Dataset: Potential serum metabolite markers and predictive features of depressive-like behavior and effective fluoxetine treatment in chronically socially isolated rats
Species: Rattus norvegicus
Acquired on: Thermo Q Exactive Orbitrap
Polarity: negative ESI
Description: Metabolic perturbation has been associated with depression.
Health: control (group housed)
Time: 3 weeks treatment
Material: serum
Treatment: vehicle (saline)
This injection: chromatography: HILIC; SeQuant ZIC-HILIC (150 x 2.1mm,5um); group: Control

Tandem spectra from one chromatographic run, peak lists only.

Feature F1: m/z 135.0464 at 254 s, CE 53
# +++, >50%
91.9723; 91.9769; 99.9269; 135.0472
# ++, 10-50%
54.9106; 64.9322

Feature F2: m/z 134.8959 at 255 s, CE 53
# +++, >50%
134.8961
# ++, 10-50%
52.0832; 60.0198; 89.0251; 93.1044

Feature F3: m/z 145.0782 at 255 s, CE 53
# +++, >50%
145.0784
# ++, 10-50%
73.3137; 85.7468; 91.9740; 105.6316

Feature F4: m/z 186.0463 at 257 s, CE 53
# +++, >50%
114.0260; 186.0460
# ++, 10-50%
52.9911; 73.0288

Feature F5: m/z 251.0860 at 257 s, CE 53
# +++, >50%
54.1575; 57.2788; 71.5837; 87.5015; 107.6631; 139.4550; 142.2213; 145.0787; 146.1698; 149.1310

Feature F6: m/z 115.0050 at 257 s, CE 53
# +++, >50%
53.3456; 96.4194; 99.5193; 112.2944

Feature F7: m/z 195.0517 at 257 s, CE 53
# +++, >50%
97.0123; 139.8183; 142.9849; 145.0785

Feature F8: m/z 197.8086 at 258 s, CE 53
# +++, >50%
129.1538; 162.8399
# ++, 10-50%
51.0535; 77.9720; 141.0319; 172.9408; 185.2283

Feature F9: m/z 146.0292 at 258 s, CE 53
# +++, >50%
53.6953; 55.2593; 56.0961; 59.3927; 74.0250; 78.3249; 85.8336; 86.8016; 107.1038; 134.7055

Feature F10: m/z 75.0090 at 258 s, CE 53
# +++, >50%
75.0089
# ++, 10-50%
59.0729; 60.0390

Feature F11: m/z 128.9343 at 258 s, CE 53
# +++, >50%
84.9437; 85.0301; 101.0255
# ++, 10-50%
93.8796

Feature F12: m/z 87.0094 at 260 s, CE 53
# +++, >50%
87.0094
# ++, 10-50%
50.8783; 53.1335; 60.9702; 61.0683; 66.1277; 70.7845; 77.4480
# +, <10%
50.1953

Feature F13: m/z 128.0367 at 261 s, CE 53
# +++, >50%
128.0366
# ++, 10-50%
53.3853; 53.4464; 91.9738; 100.1642; 106.3342; 124.3326

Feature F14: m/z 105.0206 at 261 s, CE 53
# +++, >50%
105.0206
# ++, 10-50%
59.9020; 75.0091; 95.0450

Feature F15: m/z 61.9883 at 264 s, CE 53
# +++, >50%
61.9883

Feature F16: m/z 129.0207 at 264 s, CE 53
# +++, >50%
85.0300
# ++, 10-50%
75.8103; 87.1913; 92.4572; 113.1391

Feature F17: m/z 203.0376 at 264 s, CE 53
# +++, >50%
91.9728; 115.0223; 203.0381
# ++, 10-50%
101.0064; 107.0273

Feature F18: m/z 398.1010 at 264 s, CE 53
# +++, >50%
59.0135; 398.1010
# ++, 10-50%
151.0024; 168.1423

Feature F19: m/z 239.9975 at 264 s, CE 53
# +++, >50%
160.0418
# ++, 10-50%
53.8117; 61.5590; 66.7065; 71.5613; 88.4315; 101.3557; 132.0467; 218.4314

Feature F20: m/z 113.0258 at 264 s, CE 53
# +++, >50%
68.9959
# ++, 10-50%
53.0758; 58.1893; 69.0347; 70.4602; 71.7217; 90.7403

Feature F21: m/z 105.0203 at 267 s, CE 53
# +++, >50%
105.0206
# ++, 10-50%
59.0137; 72.9934; 75.0089

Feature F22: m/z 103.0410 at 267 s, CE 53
# +++, >50%
57.0345; 59.0137; 73.0297; 103.0412
# ++, 10-50%
91.9756

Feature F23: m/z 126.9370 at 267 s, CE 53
# +++, >50%
52.6414; 53.6570; 57.9236; 58.3765; 75.1242; 87.3452; 111.6426

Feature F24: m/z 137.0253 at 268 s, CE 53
# +++, >50%
93.0355
# ++, 10-50%
99.9271

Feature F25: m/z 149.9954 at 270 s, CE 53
# +++, >50%
91.9735; 149.9953
# ++, 10-50%
91.0475; 142.9542

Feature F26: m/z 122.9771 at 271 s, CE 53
# +++, >50%
79.9578
# ++, 10-50%
91.9748; 94.9817; 122.9774
# +, <10%
101.1075

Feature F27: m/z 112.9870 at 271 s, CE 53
# +++, >50%
68.9958; 91.9715; 91.9774
# ++, 10-50%
69.0347

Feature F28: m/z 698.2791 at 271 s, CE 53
# +++, >50%
79.9578; 91.9767
# ++, 10-50%
80.9657; 212.0031; 259.2417; 292.6908; 625.0954

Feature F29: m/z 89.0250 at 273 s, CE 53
# +++, >50%
89.0250
# +, <10%
71.0138; 87.0093

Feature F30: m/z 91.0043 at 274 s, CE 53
# +++, >50%
64.0060; 75.3732; 82.7866

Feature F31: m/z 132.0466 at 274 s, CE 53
# +++, >50%
74.7513; 86.3567; 132.0472
# ++, 10-50%
67.9707; 83.2290; 102.8539

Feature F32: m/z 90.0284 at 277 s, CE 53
# +++, >50%
90.0285
# +, <10%
51.6282; 51.7741; 56.6212; 63.1110; 70.2281; 71.5848

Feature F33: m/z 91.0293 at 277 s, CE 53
# +++, >50%
91.0294
# ++, 10-50%
57.4594; 58.4409; 67.8547; 70.0871

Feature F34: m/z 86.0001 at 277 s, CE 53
# +++, >50%
86.0003
# ++, 10-50%
53.9614; 57.0381; 80.9384

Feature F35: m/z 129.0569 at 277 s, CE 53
# +++, >50%
57.2198; 72.0867; 80.4666; 85.0303; 120.7351

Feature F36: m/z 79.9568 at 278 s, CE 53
# +++, >50%
79.9577
# +, <10%
59.9404; 60.2364; 62.8822; 67.6015; 68.5420

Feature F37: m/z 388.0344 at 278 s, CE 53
# +++, >50%
79.9579; 91.9753; 212.0043
# ++, 10-50%
105.9979; 120.0810; 266.2897; 271.1948

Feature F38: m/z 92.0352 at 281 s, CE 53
# +++, >50%
92.0352

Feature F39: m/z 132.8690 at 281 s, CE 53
# +++, >50%
91.9755; 132.8690
# ++, 10-50%
81.9069; 125.0200

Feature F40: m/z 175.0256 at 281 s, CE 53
# +++, >50%
57.0916; 62.7629; 62.9914; 63.1669; 65.9443; 112.6940; 117.2303; 128.2082

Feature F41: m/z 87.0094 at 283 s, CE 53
# +++, >50%
87.0094
# ++, 10-50%
54.2497; 54.5506; 65.5559; 66.2814

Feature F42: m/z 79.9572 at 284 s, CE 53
# +++, >50%
79.9577
# +, <10%
53.0069; 56.9664; 57.0166; 59.7371; 67.1664; 68.1950; 70.6864; 71.4976; 75.4817

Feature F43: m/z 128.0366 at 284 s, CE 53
# +++, >50%
91.9724; 91.9779; 128.0365
# ++, 10-50%
65.4812; 85.7717; 87.5540; 91.7218; 119.4183

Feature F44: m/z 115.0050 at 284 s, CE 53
# +++, >50%
79.2222; 79.2639

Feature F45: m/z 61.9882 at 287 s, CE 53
# +++, >50%
61.9883

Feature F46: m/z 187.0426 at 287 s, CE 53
# +++, >50%
115.0223; 187.0430
# ++, 10-50%
55.2424; 61.3446; 64.4227; 67.4303; 87.8931; 108.8179; 124.6608; 130.7647

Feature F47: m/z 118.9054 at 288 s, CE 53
# +++, >50%
72.9933; 75.0090; 101.0259
# ++, 10-50%
73.0298

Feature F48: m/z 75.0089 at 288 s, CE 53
# +++, >50%
75.0090
# ++, 10-50%
50.0303; 59.9005; 60.8382

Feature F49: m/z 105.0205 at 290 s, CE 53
# +++, >50%
105.0206
# ++, 10-50%
59.0137; 72.9933; 75.0090

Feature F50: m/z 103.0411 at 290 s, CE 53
# +++, >50%
59.0137; 103.0413
# ++, 10-50%
57.0345; 69.9314; 81.0317; 91.9759

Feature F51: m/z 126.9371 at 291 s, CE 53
# +++, >50%
57.8167; 79.5423; 82.9466; 89.5945; 97.5672; 100.8722; 102.4387; 122.0495

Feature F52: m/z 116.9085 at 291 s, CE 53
# +++, >50%
73.0298; 91.9748; 99.9270
# ++, 10-50%
62.0005; 64.8919; 83.9073

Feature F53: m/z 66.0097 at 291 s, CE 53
# +++, >50%
66.0098

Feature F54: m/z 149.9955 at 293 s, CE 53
# +++, >50%
51.0757; 52.0779; 91.9721; 91.9771; 149.9958

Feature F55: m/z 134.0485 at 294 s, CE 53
# +++, >50%
134.0486
# ++, 10-50%
57.9403; 67.0893; 107.0375

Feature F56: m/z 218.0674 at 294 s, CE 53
# +++, >50%
67.9392; 91.9727; 91.9773; 198.2086; 218.0671

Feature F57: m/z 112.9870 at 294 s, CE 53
# +++, >50%
68.9957
# ++, 10-50%
50.1475; 60.7299; 60.8964; 69.0345

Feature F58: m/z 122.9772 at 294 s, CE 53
# +++, >50%
79.9577
# ++, 10-50%
94.9816; 122.9771
# +, <10%
60.6644; 117.5378

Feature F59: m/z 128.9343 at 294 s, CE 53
# +++, >50%
54.2853; 55.9903; 70.7681; 97.9533

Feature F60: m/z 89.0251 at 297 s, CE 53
# +++, >50%
89.0251
# +, <10%
71.0139; 87.0094
